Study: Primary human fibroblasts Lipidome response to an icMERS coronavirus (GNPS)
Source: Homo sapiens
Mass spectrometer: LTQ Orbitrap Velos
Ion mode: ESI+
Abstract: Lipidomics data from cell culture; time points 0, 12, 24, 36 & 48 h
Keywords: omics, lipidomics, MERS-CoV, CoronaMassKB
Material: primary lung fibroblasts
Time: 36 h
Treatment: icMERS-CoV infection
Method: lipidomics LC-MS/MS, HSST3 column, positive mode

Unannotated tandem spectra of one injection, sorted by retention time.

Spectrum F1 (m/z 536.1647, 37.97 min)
MZ;abundance
140.1434;0.01
147.0652;0.03
149.0445;0.52
167.0550;0.14
221.0835;0.10
223.0629;0.10
225.0423;0.04
239.0942;0.07
281.0505;0.60
297.0817;0.01
299.0611;1.00
326.9649;0.04
341.0169;0.09
344.9754;0.20
355.0678;0.02
359.0276;0.15
415.0356;0.46
503.1063;0.03

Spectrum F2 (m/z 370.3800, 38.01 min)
MZ;abundance
128.9669;0.10
147.0156;0.13
203.1727;0.05
241.2206;0.14
245.1785;0.06
259.1584;0.47
268.3335;0.04
269.1558;0.03
287.3532;0.06
311.3219;0.05
315.2952;0.05
324.3869;0.04
325.3639;0.04
335.3314;0.13
336.4050;0.08
339.3424;0.04
353.3468;0.78
355.0817;1.00

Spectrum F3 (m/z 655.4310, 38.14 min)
MZ;abundance
339.3752;0.16
505.2633;0.17
543.4157;0.21
561.5569;0.16
567.5280;0.12
570.2703;0.35
579.3711;0.24
581.5724;0.24
594.7412;0.22
595.6435;0.27
597.5879;0.52
599.4593;1.00
611.7795;0.25
619.6281;0.15
623.8523;0.29
637.4565;0.91
638.4696;0.46
647.0846;0.13

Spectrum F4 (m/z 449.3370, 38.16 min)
MZ;abundance
123.1413;0.08
237.2602;0.03
319.2686;0.03
349.4299;0.06
351.3551;0.03
361.4157;0.03
375.3938;0.03
389.3231;0.15
390.8633;0.03
393.4069;0.05
403.4528;0.05
407.4730;0.06
417.4826;0.04
419.4693;0.15
421.4931;0.06
431.4355;1.00
432.3566;0.14
433.2617;0.07

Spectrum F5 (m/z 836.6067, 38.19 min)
MZ;abundance
207.9901;0.01
227.1253;1.00
227.8952;0.01
359.2456;0.02
381.3398;0.01
425.2871;0.01
487.4426;0.06
531.4468;0.01
629.6038;0.01
637.5500;0.01
651.5822;0.16
652.4082;0.01
749.5542;0.06
751.6571;0.01
777.6045;0.04
818.6776;0.05
819.6643;0.23

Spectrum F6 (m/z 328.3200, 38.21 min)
MZ;abundance
251.0486;0.01
252.1431;0.01
253.1269;0.02
267.3127;0.02
268.2273;0.01
281.2764;0.01
298.3465;0.42
300.3322;0.02
311.3101;1.00
312.1339;0.02

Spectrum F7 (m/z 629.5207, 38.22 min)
MZ;abundance
140.1069;0.01
363.2734;0.02
364.2810;0.01
388.2811;0.01
431.3357;0.21
444.3435;0.01
461.3339;0.03
475.3979;0.07
487.3977;0.03
500.4057;0.01
517.3964;0.40
543.4602;0.08
555.4625;0.01
556.4694;0.01
557.4758;0.01
573.4586;0.01
614.4971;0.02
629.5205;1.00

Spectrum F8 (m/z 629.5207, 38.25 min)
MZ;abundance
364.4006;0.03
431.4129;0.19
461.3728;0.04
475.4816;0.04
487.4901;0.08
500.4876;0.01
517.4702;1.00
518.5697;0.02
543.5502;0.14
573.5496;0.01
599.7382;0.02
611.5531;0.02
612.5482;0.02
614.6210;0.01

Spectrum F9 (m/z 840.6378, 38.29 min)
MZ;abundance
227.1723;1.00
227.8210;0.06
271.2667;0.04
359.3141;0.04
403.4449;0.01
655.6552;0.10
755.7806;0.01
782.6472;0.02
822.7433;0.04
823.8103;0.07

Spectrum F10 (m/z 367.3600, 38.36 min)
MZ;abundance
109.0876;0.07
111.1341;0.07
123.0701;0.11
125.1189;0.06
137.1311;0.10
149.1622;0.07
167.1551;0.06
191.2087;0.12
233.2606;0.06
291.3346;0.06
293.2805;0.05
297.3159;0.06
311.3227;0.15
321.3480;0.07
331.3466;0.35
339.3311;0.07
349.3155;1.00
350.3542;0.08

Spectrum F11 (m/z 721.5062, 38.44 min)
MZ;abundance
116.0029;0.04
146.9457;0.04
150.0520;0.04
161.1330;0.04
176.0616;0.04
184.0728;1.00
185.0762;0.10
213.1474;0.11
214.1523;0.06
309.2777;0.14
310.2776;0.09
369.3492;0.13
370.1927;0.04
437.2024;0.07
496.2950;0.06
556.3776;0.04
595.6930;0.04
650.4271;0.04

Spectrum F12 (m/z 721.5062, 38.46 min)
MZ;abundance
184.0525;0.23
309.0900;0.20
353.1791;0.42
373.2880;0.12
437.2422;0.15
606.6139;0.16
609.4952;0.26
623.5862;0.13
661.5488;0.55
662.5864;0.22
663.5179;0.31
665.4982;0.15
678.1195;0.23
689.7174;0.25
702.8561;0.26
703.7108;1.00
704.7440;0.34
713.1921;0.16
